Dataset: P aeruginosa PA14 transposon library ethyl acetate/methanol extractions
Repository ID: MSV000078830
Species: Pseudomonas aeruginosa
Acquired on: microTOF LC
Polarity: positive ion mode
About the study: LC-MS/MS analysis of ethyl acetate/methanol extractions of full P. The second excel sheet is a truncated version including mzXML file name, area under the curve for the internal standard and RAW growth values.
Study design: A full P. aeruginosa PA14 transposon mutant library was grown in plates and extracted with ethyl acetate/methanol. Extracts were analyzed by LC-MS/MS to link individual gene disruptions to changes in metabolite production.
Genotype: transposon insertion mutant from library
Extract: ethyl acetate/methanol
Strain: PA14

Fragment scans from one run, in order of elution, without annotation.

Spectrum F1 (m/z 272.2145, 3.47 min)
strong (>30%): 159.0695 160.0721 172.0763 184.0771 270.1908
medium (5-30%): 147.0643 168.0755 175.0708 176.0797 185.0851 186.0906 199.0978 255.0433 256.1744

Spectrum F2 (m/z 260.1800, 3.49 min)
strong (>30%): 159.0687 175.0645
medium (5-30%): 146.0606 147.0699 148.0705 162.0604 172.0775 176.0710 186.0801 187.0976 188.0699 189.0749
weak (<5%): 184.0673 258.1668

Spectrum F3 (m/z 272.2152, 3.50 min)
strong (>30%): 159.0716 172.0827 184.0775 270.1818
medium (5-30%): 160.0736 168.0783 174.0919 176.0793 185.0833 186.0877 188.0708 200.0789 201.0809 202.1397

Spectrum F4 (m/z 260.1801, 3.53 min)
strong (>30%): 159.0705 175.0634
medium (5-30%): 146.0623 147.0714 148.0730 158.0621 160.0741 172.0795 176.0668 186.0897 188.0706 190.0884 202.0869 258.1527

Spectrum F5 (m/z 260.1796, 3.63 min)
strong (>30%): 159.0699 175.0640
medium (5-30%): 130.0667 131.0687 146.0616 147.0691 162.0577 172.0779 176.0658 184.0724 186.0892 188.0731 189.0792 258.1511

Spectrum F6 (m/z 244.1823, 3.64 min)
strong (>30%): 159.0690 172.0772 175.0661 242.1555
medium (5-30%): 146.0635 154.0793 158.0553 160.0701 173.0848 174.0472 176.0652 184.0804 185.0847 186.0900

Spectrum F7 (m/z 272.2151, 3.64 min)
strong (>30%): 159.0693 172.0779 184.0789 185.0864 270.1882
medium (5-30%): 95.0863 123.1296 130.0675 160.0723 173.0815 175.0661 177.0451 186.0907 198.0991

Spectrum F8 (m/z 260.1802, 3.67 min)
strong (>30%): 159.0710 175.0648
medium (5-30%): 146.0604 147.0723 158.0605 160.0731 162.0560 172.0781 176.0711 184.0785 186.0905 188.0750 189.0772 198.0926

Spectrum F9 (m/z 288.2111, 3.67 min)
strong (>30%): 159.0713 160.0744 175.0656 184.0798 198.0897 270.1849 286.1808
medium (5-30%): 172.0785 174.0551 176.0706 185.0779 186.0690 240.1408 245.7338

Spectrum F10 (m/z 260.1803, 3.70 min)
strong (>30%): 159.0690 175.0660
medium (5-30%): 130.0682 146.0640 147.0686 158.0625 160.0722 162.0573 172.0776 176.0718 184.0776 186.0937 188.0744 258.1580

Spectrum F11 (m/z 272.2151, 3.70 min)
strong (>30%): 159.0714 172.0756 184.0773 185.0844 270.1894
medium (5-30%): 107.0240 158.0658 160.0740 173.0829 174.0892 175.0618 186.0890 188.0668 211.0997

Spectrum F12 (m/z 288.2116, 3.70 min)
strong (>30%): 159.0724 186.0562 188.0773 198.0935 270.1896 286.1846
medium (5-30%): 129.0769 160.0764 172.0802 173.0849 175.0639 197.0792 199.1066 256.9705

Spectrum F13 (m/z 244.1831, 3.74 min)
strong (>30%): 159.0693 172.0770
medium (5-30%): 130.0682 158.0607 160.0732 167.0611 168.0848 173.0817 184.0796 185.0844 186.0901
weak (<5%): 131.0178 175.0704 242.1659

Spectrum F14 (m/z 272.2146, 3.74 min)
strong (>30%): 159.0688 172.0795 185.0849 270.1864
medium (5-30%): 160.0760 161.0820 168.0802 170.0596 173.0774 175.0678 184.0778 186.0912 212.1108 214.1169

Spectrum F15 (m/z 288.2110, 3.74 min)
strong (>30%): 159.0698 175.0672 270.1888 286.1835
medium (5-30%): 130.0695 160.0752 173.0902 184.0737 185.0876 186.0606 188.0706 198.0925 241.1504 271.1873

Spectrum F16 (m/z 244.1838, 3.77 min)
strong (>30%): 159.0695 172.0788
medium (5-30%): 130.0671 158.0629 160.0757 173.0809 175.0684 184.0797 185.0898 186.0610 242.1587
weak (<5%): 120.0513 168.0952 191.0770

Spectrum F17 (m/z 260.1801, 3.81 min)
strong (>30%): 159.0687 175.0649
medium (5-30%): 130.0652 146.0620 147.0694 158.0611 160.0720 162.0555 172.0776 176.0681 186.0892 187.0947 188.0717 189.0743

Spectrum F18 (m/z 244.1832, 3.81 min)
strong (>30%): 159.0685 172.0775
medium (5-30%): 158.0602 160.0708 161.0713 169.0548 173.0862 175.0589 183.0742 184.0778 185.0867 186.0897 188.0753 242.1565

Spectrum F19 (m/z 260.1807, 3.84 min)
strong (>30%): 159.0700 175.0652 186.0936
medium (5-30%): 144.0443 146.0625 147.0704 158.0616 160.0727 162.0574 172.0777 173.0833 176.0711 188.0735
weak (<5%): 258.1563

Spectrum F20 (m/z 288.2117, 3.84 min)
strong (>30%): 159.0709 270.1891
medium (5-30%): 145.0522 158.0604 160.0767 172.0766 174.0555 175.0623 184.0776 198.0910 199.1013 212.1010 271.1910 286.1836

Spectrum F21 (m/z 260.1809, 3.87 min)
strong (>30%): 159.0705 175.0652
medium (5-30%): 130.0655 146.0612 147.0698 158.0625 160.0730 162.0585 172.0796 176.0680 184.0767 186.0916 188.0739 198.0940

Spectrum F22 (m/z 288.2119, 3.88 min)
strong (>30%): 159.0697 175.0646 184.0821 198.0920 270.1837 286.1831
medium (5-30%): 132.0410 146.0341 172.0793 183.0735 185.0840 186.0920 188.0729 271.1907

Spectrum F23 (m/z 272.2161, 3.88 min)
strong (>30%): 159.0681 172.0761 184.0785 270.1884
medium (5-30%): 160.0760 168.0855 173.0820 175.0690 178.0473 185.0854 186.0867 198.0918
weak (<5%): 188.0670 230.1276

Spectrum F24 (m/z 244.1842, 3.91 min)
strong (>30%): 159.0713 172.0766 184.0777
medium (5-30%): 160.0736 168.0861 173.0824 185.0833 186.0702 242.1548
weak (<5%): 146.0610 147.0661 154.0712 156.0873 175.0623

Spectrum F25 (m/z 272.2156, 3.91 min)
strong (>30%): 159.0692 172.0777 184.0786 270.1873
medium (5-30%): 158.0631 160.0753 168.0793 170.0592 173.0793 175.0650 185.0875 186.0904 188.0746 198.0877

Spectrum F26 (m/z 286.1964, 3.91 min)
strong (>30%): 159.0708 172.0730 175.0674 184.0801 186.0660 198.0954
medium (5-30%): 118.0692 162.0606 183.0658 185.0869 188.0732 200.0742 201.0810 270.1889

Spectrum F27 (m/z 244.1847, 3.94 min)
strong (>30%): 159.0708
medium (5-30%): 160.0748 172.0803 184.0781 242.1594
weak (<5%): 130.0664 145.0538 168.0882 173.0835 185.0845 186.0822

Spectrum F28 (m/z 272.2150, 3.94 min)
strong (>30%): 159.0724 172.0796 184.0781 185.0842 186.0905 270.1884
medium (5-30%): 158.0654 160.0736 173.0795 198.0945
weak (<5%): 156.0875 162.0601 176.0712 188.0839

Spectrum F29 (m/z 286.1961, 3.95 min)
strong (>30%): 158.0618 159.0705 174.0593 175.0643 176.0712 183.0722 184.0795 198.0932 284.2032
medium (5-30%): 147.0666 172.0762 188.0736 199.0978 240.1316

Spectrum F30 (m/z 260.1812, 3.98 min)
strong (>30%): 159.0714 175.0657
medium (5-30%): 146.0622 147.0707 160.0722 162.0581 172.0772 176.0697 186.0902 188.0726
weak (<5%): 130.0665 148.0767 158.0612 189.0788

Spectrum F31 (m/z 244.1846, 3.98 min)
strong (>30%): 159.0701 172.0797
medium (5-30%): 158.0578 160.0734 173.0844
weak (<5%): 104.0645 144.0807 145.0539 174.0852 175.0697 184.0735 186.0629 187.0578 202.0859

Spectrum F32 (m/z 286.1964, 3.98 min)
strong (>30%): 159.0691 162.0587 172.0770 175.0641 183.0677 184.0762 198.0986
medium (5-30%): 146.0607 174.0601 176.0681 186.0699 188.0733 202.0892 284.2029

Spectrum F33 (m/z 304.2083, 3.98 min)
strong (>30%): 286.1801 287.1860
medium (5-30%): 159.0683 161.0475 162.0602 172.0747 175.0600 176.0724 184.0732 185.0901 198.0966 199.0979 212.1076 240.1452

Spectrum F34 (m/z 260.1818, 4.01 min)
strong (>30%): 159.0715 175.0664 186.0945
medium (5-30%): 130.0667 146.0622 147.0697 158.0628 160.0738 162.0583 172.0784 173.0836 176.0702 187.0984 188.0742

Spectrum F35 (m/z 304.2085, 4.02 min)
strong (>30%): 175.0660 286.1849 287.1853
medium (5-30%): 147.0667 158.0608 159.0690 162.0603 180.0860 184.0739 188.0789 198.0885 226.1294 282.1957 302.1671

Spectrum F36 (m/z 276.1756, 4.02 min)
strong (>30%): 175.0662 274.1873
medium (5-30%): 132.0457 147.0713 148.0711 176.0712 186.0898 188.0706 192.0566 198.1010 200.1112 242.1412 256.1748 273.2062

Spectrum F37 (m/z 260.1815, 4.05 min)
strong (>30%): 159.0711 175.0657 186.0937
medium (5-30%): 146.0627 147.0703 158.0626 160.0735 162.0579 172.0788 173.0823 176.0700 187.0962 188.0742
weak (<5%): 130.0679

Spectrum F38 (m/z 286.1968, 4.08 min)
strong (>30%): 159.0685 172.0766 175.0638 184.0813 186.0697 188.0705 198.0947
medium (5-30%): 147.0683 158.0596 160.0762 162.0579 174.0587 199.0998 284.1971

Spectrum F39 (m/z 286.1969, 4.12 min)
strong (>30%): 159.0713 172.0758 174.0568 175.0656 184.0737 186.0654 198.0954
medium (5-30%): 130.0665 146.0640 158.0644 160.0723 162.0589 188.0717 226.1246

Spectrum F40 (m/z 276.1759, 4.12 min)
strong (>30%): 175.0660 274.1854
medium (5-30%): 146.0639 159.0665 160.0739 161.0432 162.0570 172.0748 176.0709 178.0522 188.0784 189.0762 190.1000 202.0905

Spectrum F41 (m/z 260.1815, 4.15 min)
strong (>30%): 175.0663
medium (5-30%): 146.0630 147.0706 176.0711 188.0733
weak (<5%): 148.0736 159.0699 174.0568 186.0582 189.0759

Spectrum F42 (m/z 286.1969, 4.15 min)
strong (>30%): 159.0699 160.0757 162.0572 172.0788 175.0673 184.0800 186.0616 198.0939
medium (5-30%): 158.0602 174.0588 185.0878 188.0695 212.1085 270.1880

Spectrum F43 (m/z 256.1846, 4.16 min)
strong (>30%): 159.0708 172.0768 175.0678 186.0569 188.0732 200.0742
medium (5-30%): 120.0444 146.0583 147.0740 184.0784 197.0704 199.1036 207.0632 214.0923

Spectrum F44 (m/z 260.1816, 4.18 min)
strong (>30%): 175.0667
medium (5-30%): 146.0629 147.0708 176.0694 188.0740
weak (<5%): 189.0788

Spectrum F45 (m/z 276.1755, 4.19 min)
strong (>30%): 175.0649 274.1863
medium (5-30%): 132.0485 146.0614 147.0663 159.0716 172.0770 176.0714 186.0950 188.0741 202.0860 229.1296 273.2061 276.1717

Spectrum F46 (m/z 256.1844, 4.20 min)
strong (>30%): 175.0645 186.0567
medium (5-30%): 146.0638 147.0667 159.0775 172.0793 187.0546 188.0698 200.0733 202.0860
weak (<5%): 130.0638 144.1420 189.0738 198.0920

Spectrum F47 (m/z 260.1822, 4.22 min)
strong (>30%): 175.0669
medium (5-30%): 146.0626 147.0712 176.0693 188.0738
weak (<5%): 189.0793

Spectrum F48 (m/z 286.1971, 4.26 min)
strong (>30%): 158.0631 159.0707 172.0766 175.0652 184.0778 198.0946
medium (5-30%): 146.0633 162.0571 174.0579 183.0699 185.0835 188.0733 199.0996 284.2050

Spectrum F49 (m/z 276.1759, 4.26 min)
strong (>30%): 175.0654 274.1847
medium (5-30%): 146.0643 147.0707 159.0695 176.0683 186.0916 188.0708 189.0791 202.0909 273.2053
weak (<5%): 162.0579 172.0748 203.0903

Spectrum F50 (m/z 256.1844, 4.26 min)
strong (>30%): 159.0705 172.0794 175.0637 186.0571
medium (5-30%): 132.0850 173.0900 174.0676 184.0805 187.0544 188.0711 197.0704 200.0689 201.0759 202.0858

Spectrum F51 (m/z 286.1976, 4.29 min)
strong (>30%): 159.0700 175.0629 184.0782 198.0941
medium (5-30%): 158.0621 160.0753 162.0567 172.0777 174.0579 183.0693 185.0833 186.0703 188.0737 199.0968

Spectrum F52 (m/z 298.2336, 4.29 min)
strong (>30%): 159.0699
medium (5-30%): 145.0536 146.0610 172.0788 177.0449 186.0965 198.1004 199.1106 202.1217 204.1384 212.1102 216.1018 223.0339 224.0918

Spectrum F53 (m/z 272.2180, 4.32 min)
strong (>30%): 159.0708 172.0789 184.0790 185.0842 270.1883
medium (5-30%): 160.0747 168.0835 173.0833 175.0638 186.0916 198.0932
weak (<5%): 158.0628 188.0766 199.0998

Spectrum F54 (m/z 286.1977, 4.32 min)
strong (>30%): 159.0705 175.0651 184.0777 198.0930
medium (5-30%): 146.0624 158.0611 162.0562 172.0782 183.0711 185.0832 186.0827 188.0779 212.1123 284.2067

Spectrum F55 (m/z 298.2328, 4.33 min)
strong (>30%): 159.0700 172.0765 198.0943 296.2117
medium (5-30%): 146.0610 156.0793 172.1769 173.0856 199.0975 200.1061 203.1016 209.0856 211.0996 239.0954

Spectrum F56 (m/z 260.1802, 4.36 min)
strong (>30%): 175.0649 186.0572 258.1522
medium (5-30%): 146.0637 147.0689 174.0593 176.0694 187.0621 188.0718 189.0812 202.0887
weak (<5%): 148.0728 154.0635 200.0754

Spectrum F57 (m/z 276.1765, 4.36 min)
strong (>30%): 175.0653 274.1867
medium (5-30%): 147.0699 159.0700 160.0746 188.0721 202.0871 273.2056
weak (<5%): 146.0656 161.0752 162.0600 173.0863 176.0667 200.1064

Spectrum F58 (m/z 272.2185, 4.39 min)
strong (>30%): 159.0715 172.0785 184.0789 185.0855 270.1888
medium (5-30%): 160.0741 168.0829 173.0846 186.0925 198.0943
weak (<5%): 130.0669 145.0559 158.0621 175.0664

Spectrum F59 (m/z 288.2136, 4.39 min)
strong (>30%): 159.0712 172.0781 175.0659 198.0939 286.1835
medium (5-30%): 146.0631 158.0619 160.0753 162.0568 176.0710 184.0801 186.0897 188.0746 212.1110

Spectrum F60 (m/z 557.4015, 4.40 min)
strong (>30%): 270.1884 272.2035 286.1840 288.1945
medium (5-30%): 160.0741 271.1873 273.2038 276.1568 287.1891 289.1926 424.7544 497.2575
weak (<5%): 234.0663 303.1938
